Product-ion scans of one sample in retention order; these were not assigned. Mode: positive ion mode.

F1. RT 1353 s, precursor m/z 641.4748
**LARGE (>50%)** 641.475
**SMALL (<10%)** 639.530

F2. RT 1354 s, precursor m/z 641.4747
**LARGE (>50%)** 641.475

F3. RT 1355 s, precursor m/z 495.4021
**LARGE (>50%)** 495.402
**SMALL (<10%)** 226.951, 493.423

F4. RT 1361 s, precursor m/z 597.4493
**LARGE (>50%)** 597.449

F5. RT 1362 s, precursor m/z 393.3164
**LARGE (>50%)** 324.246, 393.316
**MEDIUM (10-50%)** 325.251
**SMALL (<10%)** 323.237, 326.251

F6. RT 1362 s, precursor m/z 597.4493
**LARGE (>50%)** 597.449
**SMALL (<10%)** 595.380

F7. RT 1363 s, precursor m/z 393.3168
**LARGE (>50%)** 324.246, 393.317
**MEDIUM (10-50%)** 325.251
**SMALL (<10%)** 323.239, 326.253

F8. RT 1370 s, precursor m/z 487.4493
**LARGE (>50%)** 487.449
**MEDIUM (10-50%)** 120.058, 485.434
**SMALL (<10%)** 122.096

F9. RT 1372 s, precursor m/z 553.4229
**LARGE (>50%)** 553.423
**MEDIUM (10-50%)** 123.118
**SMALL (<10%)** 81.070, 138.129, 551.357

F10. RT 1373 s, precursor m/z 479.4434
**LARGE (>50%)** 479.444
**MEDIUM (10-50%)** 477.392, 477.427
**SMALL (<10%)** 123.041

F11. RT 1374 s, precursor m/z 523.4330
**LARGE (>50%)** 523.433
**MEDIUM (10-50%)** 267.194
**SMALL (<10%)** 268.197, 521.455

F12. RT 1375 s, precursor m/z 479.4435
**LARGE (>50%)** 479.444
**MEDIUM (10-50%)** 477.427
**SMALL (<10%)** 477.395

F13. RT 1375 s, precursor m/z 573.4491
**LARGE (>50%)** 573.449
**SMALL (<10%)** 513.465, 515.478, 571.433, 571.472

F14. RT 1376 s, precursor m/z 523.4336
**LARGE (>50%)** 523.433
**MEDIUM (10-50%)** 267.193
**SMALL (<10%)** 268.197, 521.455

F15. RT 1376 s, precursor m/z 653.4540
**LARGE (>50%)** 596.383
**MEDIUM (10-50%)** 583.434, 597.387, 653.454
**SMALL (<10%)** 541.328, 584.438, 598.391

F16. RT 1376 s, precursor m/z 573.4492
**LARGE (>50%)** 573.448
**SMALL (<10%)** 459.418, 515.479, 571.432, 571.469, 571.503

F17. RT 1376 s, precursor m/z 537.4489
**LARGE (>50%)** 281.209, 537.448
**MEDIUM (10-50%)** 282.212
**SMALL (<10%)** 265.962

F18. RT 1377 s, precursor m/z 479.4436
**LARGE (>50%)** 479.444
**SMALL (<10%)** 195.136, 477.428

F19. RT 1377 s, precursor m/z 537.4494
**LARGE (>50%)** 281.209, 537.450
**MEDIUM (10-50%)** 282.212

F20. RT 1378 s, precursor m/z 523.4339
**LARGE (>50%)** 523.433
**MEDIUM (10-50%)** 521.455
**SMALL (<10%)** 267.194

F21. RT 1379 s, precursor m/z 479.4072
**LARGE (>50%)** 479.407
**MEDIUM (10-50%)** 195.136
**SMALL (<10%)** 196.139

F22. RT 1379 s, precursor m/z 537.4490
**LARGE (>50%)** 537.449
**MEDIUM (10-50%)** 281.209
**SMALL (<10%)** 282.212

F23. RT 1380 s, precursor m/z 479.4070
**LARGE (>50%)** 479.407
**MEDIUM (10-50%)** 195.136
**SMALL (<10%)** 196.139

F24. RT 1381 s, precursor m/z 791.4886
**LARGE (>50%)** 723.502
**MEDIUM (10-50%)** 724.505, 725.508

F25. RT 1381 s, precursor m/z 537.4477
**LARGE (>50%)** 537.450
**MEDIUM (10-50%)** 281.210
**SMALL (<10%)** 285.243, 311.259, 535.471

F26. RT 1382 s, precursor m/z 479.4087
**LARGE (>50%)** 479.408
**MEDIUM (10-50%)** 195.136
**SMALL (<10%)** 196.139

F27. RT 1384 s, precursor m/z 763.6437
**LARGE (>50%)** 393.317
**MEDIUM (10-50%)** 324.246, 394.320
**SMALL (<10%)** 325.251, 395.318

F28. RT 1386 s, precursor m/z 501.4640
**LARGE (>50%)** 501.464
**MEDIUM (10-50%)** 499.449
**SMALL (<10%)** 130.160

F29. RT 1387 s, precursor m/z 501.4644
**LARGE (>50%)** 501.465
**MEDIUM (10-50%)** 499.449
**SMALL (<10%)** 130.159

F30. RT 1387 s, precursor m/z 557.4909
**LARGE (>50%)** 557.492
**SMALL (<10%)** 124.087, 293.127, 555.475

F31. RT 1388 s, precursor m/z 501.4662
**LARGE (>50%)** 501.464
**MEDIUM (10-50%)** 499.448
**SMALL (<10%)** 226.952

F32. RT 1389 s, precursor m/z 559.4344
**LARGE (>50%)** 557.490, 559.433
**MEDIUM (10-50%)** 293.126
**SMALL (<10%)** 124.087, 501.463, 557.455

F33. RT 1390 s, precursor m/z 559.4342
**LARGE (>50%)** 557.491, 559.433
**MEDIUM (10-50%)** 293.127
**SMALL (<10%)** 124.088, 275.117, 285.243, 294.130, 311.137

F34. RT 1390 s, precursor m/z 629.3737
**LARGE (>50%)** 629.374
**MEDIUM (10-50%)** 559.433, 560.437, 627.532
**SMALL (<10%)** 90.976, 561.439, 627.498

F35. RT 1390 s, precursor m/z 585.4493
**LARGE (>50%)** 585.449
**SMALL (<10%)** 585.486, 585.520

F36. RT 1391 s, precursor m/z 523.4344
**LARGE (>50%)** 267.194
**MEDIUM (10-50%)** 268.197, 523.434
**SMALL (<10%)** 521.454

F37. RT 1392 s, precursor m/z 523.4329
**LARGE (>50%)** 267.194
**MEDIUM (10-50%)** 523.433
**SMALL (<10%)** 268.197, 521.454

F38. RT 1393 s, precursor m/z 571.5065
**LARGE (>50%)** 571.506
**MEDIUM (10-50%)** 569.491

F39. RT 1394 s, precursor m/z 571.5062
**LARGE (>50%)** 571.507
**MEDIUM (10-50%)** 569.491

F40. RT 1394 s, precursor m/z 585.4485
**LARGE (>50%)** 585.449
**SMALL (<10%)** 583.505

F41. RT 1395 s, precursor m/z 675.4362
**LARGE (>50%)** 675.436
**SMALL (<10%)** 193.084, 611.465, 673.502, 673.541, 673.573

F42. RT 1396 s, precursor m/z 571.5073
**LARGE (>50%)** 571.505
**MEDIUM (10-50%)** 569.490

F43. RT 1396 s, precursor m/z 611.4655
**LARGE (>50%)** 611.465
**SMALL (<10%)** 301.215, 357.241

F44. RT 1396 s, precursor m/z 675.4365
**LARGE (>50%)** 675.436
**MEDIUM (10-50%)** 611.464
**SMALL (<10%)** 673.501, 673.537, 673.574

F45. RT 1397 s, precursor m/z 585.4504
**LARGE (>50%)** 585.448
**MEDIUM (10-50%)** 529.386
**SMALL (<10%)** 527.478, 530.389

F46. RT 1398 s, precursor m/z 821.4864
**LARGE (>50%)** 821.484
**MEDIUM (10-50%)** 431.186, 433.239, 445.203, 446.209, 447.217, 459.218, 460.226, 461.233, 819.590

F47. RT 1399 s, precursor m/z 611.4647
**LARGE (>50%)** 611.465
**SMALL (<10%)** 301.216

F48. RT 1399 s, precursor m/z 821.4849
**LARGE (>50%)** 821.484
**MEDIUM (10-50%)** 433.239, 445.202, 447.218, 460.225, 461.232
**SMALL (<10%)** 431.187, 446.209, 459.218, 819.587

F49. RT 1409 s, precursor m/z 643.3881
**LARGE (>50%)** 643.388
**MEDIUM (10-50%)** 641.547
**SMALL (<10%)** 641.516

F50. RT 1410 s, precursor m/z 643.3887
**LARGE (>50%)** 643.389
**MEDIUM (10-50%)** 641.548

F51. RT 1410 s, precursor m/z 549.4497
**LARGE (>50%)** 549.449
**SMALL (<10%)** 547.469

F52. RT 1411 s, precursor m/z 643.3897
**LARGE (>50%)** 643.388
**MEDIUM (10-50%)** 641.549
**SMALL (<10%)** 573.451

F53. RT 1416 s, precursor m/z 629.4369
**LARGE (>50%)** 561.448
**MEDIUM (10-50%)** 90.977, 562.452, 627.531
**SMALL (<10%)** 563.455

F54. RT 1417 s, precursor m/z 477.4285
**LARGE (>50%)** 477.427
**SMALL (<10%)** 475.412

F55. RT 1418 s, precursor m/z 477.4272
**LARGE (>50%)** 477.428
**SMALL (<10%)** 475.412

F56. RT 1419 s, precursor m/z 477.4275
**LARGE (>50%)** 477.427
**SMALL (<10%)** 475.413

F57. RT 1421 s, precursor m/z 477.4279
**LARGE (>50%)** 477.428
**SMALL (<10%)** 475.411

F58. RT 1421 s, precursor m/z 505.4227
**LARGE (>50%)** 505.422
**SMALL (<10%)** 503.443, 503.475

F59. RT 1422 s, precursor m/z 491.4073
**LARGE (>50%)** 491.407
**SMALL (<10%)** 489.427

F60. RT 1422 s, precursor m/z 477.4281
**LARGE (>50%)** 477.427

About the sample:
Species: Pseudo-nitzschia multistriata
Acquired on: Bruker Daltonics maXis series
Material: cell pellet endo-metabolites
Medium: artificial sea water
Study: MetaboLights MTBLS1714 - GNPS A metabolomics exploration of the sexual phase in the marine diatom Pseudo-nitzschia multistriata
